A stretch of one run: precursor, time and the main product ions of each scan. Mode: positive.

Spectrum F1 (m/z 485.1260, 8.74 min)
minor, 4–15 %: 85.1025,121.1012,131.0801,132.0525,135.0945,153.0662,159.1546,163.0903,228.9778,238.9790,260.0985,280.0871,349.8326,383.1752,412.2023,426.7857,441.3512,465.8083. dominant, > 50 %: 485.1300.

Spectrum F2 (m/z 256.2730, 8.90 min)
minor, 4–15 %: 55.0596,69.0713,71.0908,74.0594,74.0654,83.0897,97.0680,97.1054,100.0788,111.1202,114.0978,117.1147,119.0928,130.1280,144.1392. major, 15–50 %: 86.0652,95.0884,102.0839,102.0963,116.1098. dominant, > 50 %: 88.0810,256.2709.

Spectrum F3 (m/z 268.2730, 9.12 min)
trace, ≤ 4 %: 93.0774,97.0699,138.9558,140.1091,142.0887,142.1267,143.0918,150.0949,154.1408,156.1396,157.1487,200.1630,200.2110,224.1281,239.2278. minor, 4–15 %: 84.0871,87.1023,95.0877,151.0811,169.9475. dominant, > 50 %: 86.0991,268.2715.

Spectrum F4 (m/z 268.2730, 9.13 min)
trace, ≤ 4 %: 69.0741,85.0865,93.0764,97.1050,112.0809,127.1007,155.0967,170.1528,185.1424. minor, 4–15 %: 87.1047,95.0890,156.1409. dominant, > 50 %: 86.1005,268.2718.

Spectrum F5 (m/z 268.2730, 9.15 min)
trace, ≤ 4 %: 69.0735,84.0858,87.1029,112.0770,140.1110,142.1310,156.1468,170.1581. dominant, > 50 %: 86.1004,268.2727.

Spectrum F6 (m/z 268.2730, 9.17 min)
trace, ≤ 4 %: 67.0585,69.0717,84.0846,87.1032,112.0820,140.1124,142.1275,156.1432. dominant, > 50 %: 86.1006,268.2725.

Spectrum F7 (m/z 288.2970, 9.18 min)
minor, 4–15 %: 70.0771,95.0193,107.0931,130.0666,138.9544,139.9643,143.0817,150.0367,156.9733,158.9655,177.0804,244.2693,270.2856. major, 15–50 %: 70.0677,102.0960,106.0917,288.2931. dominant, > 50 %: 88.0806.

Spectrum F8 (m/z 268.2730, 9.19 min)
trace, ≤ 4 %: 67.0603,69.0738,117.0715,136.1214,140.1107,156.1439,170.1601. minor, 4–15 %: 84.0877,87.1036,142.1277. dominant, > 50 %: 86.1004,268.2714.

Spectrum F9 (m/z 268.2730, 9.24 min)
minor, 4–15 %: 69.0693,81.0741,85.0898,88.0291,91.0576,93.0739,95.0896,105.9672,107.0695,112.0810,126.0950,142.1161,145.0801,157.1046,191.0893,251.1231. major, 15–50 %: 102.0979. dominant, > 50 %: 86.0997,268.2725.

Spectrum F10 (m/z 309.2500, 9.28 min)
minor, 4–15 %: 77.0446,92.0602,109.1061,147.1277. major, 15–50 %: 79.0560,81.0763,83.0898,93.0753,95.0547,95.0893,97.0669,105.0754,107.0894,109.0672,161.1035,165.1320,210.8900,227.8945,250.9007. dominant, > 50 %: 91.0609,135.0480,209.8818.

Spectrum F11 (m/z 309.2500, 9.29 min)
minor, 4–15 %: 69.0726,92.0620,121.0714,123.1246,227.8913. major, 15–50 %: 77.0439,79.0580,81.0733,91.0587,93.0746,95.0539,103.0615,107.0904,109.0686,121.1059,123.0848,165.1349. dominant, > 50 %: 95.0892,105.0745,135.0462,161.1018,209.8787.

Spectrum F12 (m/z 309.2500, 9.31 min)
minor, 4–15 %: 67.0556,108.0600,123.1190,142.0784,235.1734. major, 15–50 %: 79.0586,81.0744,91.0596,93.0759,95.0540,95.0899,105.0737,107.0889,109.0705,117.0752,119.0874,133.1084,146.0793,227.8923. dominant, > 50 %: 135.0505,161.1014,209.8804.
